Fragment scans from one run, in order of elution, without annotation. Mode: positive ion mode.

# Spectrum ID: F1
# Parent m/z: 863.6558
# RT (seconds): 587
n,m/e,rel. int.
1,88.1125,4
2,547.4618,1
3,550.4861,1
4,563.4607,1
5,564.4751,1
6,575.5036,9
7,576.5053,20
8,577.5212,1
9,578.5252,2
10,592.4802,1
11,602.6242,1
12,603.5342,9
13,604.5441,19
14,607.4390,1
15,845.7057,1
16,846.7424,2
17,860.9246,1
18,863.6639,100
//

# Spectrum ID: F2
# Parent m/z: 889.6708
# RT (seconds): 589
n,m/e,rel. int.
1,88.1124,2
2,574.4926,1
3,575.5039,1
4,576.5065,2
5,577.5153,1
6,578.5302,1
7,601.5178,4
8,602.5226,10
9,604.5369,1
10,872.7371,1
11,889.6766,100
//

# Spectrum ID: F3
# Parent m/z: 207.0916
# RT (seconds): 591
n,m/e,rel. int.
1,65.9291,24
2,119.0300,8
3,124.9348,12
4,150.0231,54
5,151.0306,68
6,165.9659,100
7,165.9809,19
//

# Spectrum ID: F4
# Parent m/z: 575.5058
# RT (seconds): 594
n,m/e,rel. int.
1,83.0871,1
2,149.0235,14
3,150.0268,5
4,205.0840,7
5,206.0891,5
6,263.2418,1
7,279.1581,15
8,280.1616,19
9,296.1933,2
10,297.1952,1
11,557.5486,1
12,575.5034,100
//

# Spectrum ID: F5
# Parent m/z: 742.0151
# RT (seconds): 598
n,m/e,rel. int.
1,576.8436,2
2,577.8522,24
3,659.9338,12
4,742.0121,100
//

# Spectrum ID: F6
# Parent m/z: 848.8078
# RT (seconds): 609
n,m/e,rel. int.
1,547.4736,15
2,548.4774,44
3,549.4847,70
4,550.4932,87
5,551.4960,90
6,552.5075,8
7,553.5109,7
8,573.4894,24
9,574.4932,78
10,575.4973,100
11,576.5081,68
12,577.5115,78
13,579.5269,8
14,601.5188,9
15,602.5242,35
16,603.5286,47
17,813.7286,7
18,831.7389,38
//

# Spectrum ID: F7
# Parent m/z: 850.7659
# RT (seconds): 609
n,m/e,rel. int.
1,548.4741,2
2,549.4792,3
3,550.4890,8
4,551.4925,9
5,552.5006,8
6,553.5020,6
7,574.4910,3
8,575.4948,7
9,576.4971,12
10,577.5015,12
11,578.5136,7
12,579.5175,5
13,602.5258,1
14,603.5244,2
15,604.5262,3
16,605.5339,3
17,833.7422,4
18,850.7713,100
//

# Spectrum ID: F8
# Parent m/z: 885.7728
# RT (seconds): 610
n,m/e,rel. int.
1,563.5080,3
2,564.5080,6
3,576.5101,2
4,580.8256,3
5,581.8379,6
6,586.4914,3
7,587.5046,3
8,588.5087,5
9,589.5205,3
10,590.5224,5
11,598.4937,3
12,600.5105,4
13,602.5242,2
14,612.5068,3
15,613.8939,3
16,867.8382,20
17,868.7474,10
18,885.7780,100
//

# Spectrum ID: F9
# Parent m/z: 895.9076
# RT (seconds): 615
n,m/e,rel. int.
1,88.1122,29
2,549.4935,26
3,550.4854,20
4,551.5114,100
5,577.5272,26
6,578.5255,24
7,579.5382,42
8,580.5250,21
9,591.8256,21
10,593.8373,22
11,594.8448,29
12,599.5044,35
13,622.5077,18
14,623.5004,20
15,623.5239,19
16,808.5835,28
17,830.6614,25
18,860.7274,18
//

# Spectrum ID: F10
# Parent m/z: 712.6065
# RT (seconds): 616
n,m/e,rel. int.
1,161.1307,4
2,173.1263,4
3,187.1542,3
4,259.2383,7
5,287.2706,3
6,367.3387,43
7,369.3532,100
8,439.3688,8
9,712.6030,87
//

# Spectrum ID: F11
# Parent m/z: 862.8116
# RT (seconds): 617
n,m/e,rel. int.
1,561.4878,24
2,562.4929,68
3,563.4991,100
4,564.5087,92
5,565.5101,99
6,575.4994,29
7,576.5086,49
8,577.5112,53
9,587.5015,13
10,588.5070,53
11,589.5128,67
12,590.5242,12
13,591.5256,21
14,601.5248,14
15,602.5239,57
16,603.5257,77
17,605.5402,18
18,845.7540,42
//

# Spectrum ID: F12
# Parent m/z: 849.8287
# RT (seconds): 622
n,m/e,rel. int.
1,548.4730,3
2,549.4890,33
3,550.4920,53
4,551.5042,44
5,552.5066,66
6,575.5039,68
7,576.5070,100
8,577.5189,23
9,578.5225,43
10,603.5352,5
11,604.5391,15
12,832.7495,8
13,847.0574,4
//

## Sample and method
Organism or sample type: Homo sapiens
Sample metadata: clinical group: diabetic; neuropathy: present; material: plasma; method: reversed-phase LC-MS positive mode QTOF
Study: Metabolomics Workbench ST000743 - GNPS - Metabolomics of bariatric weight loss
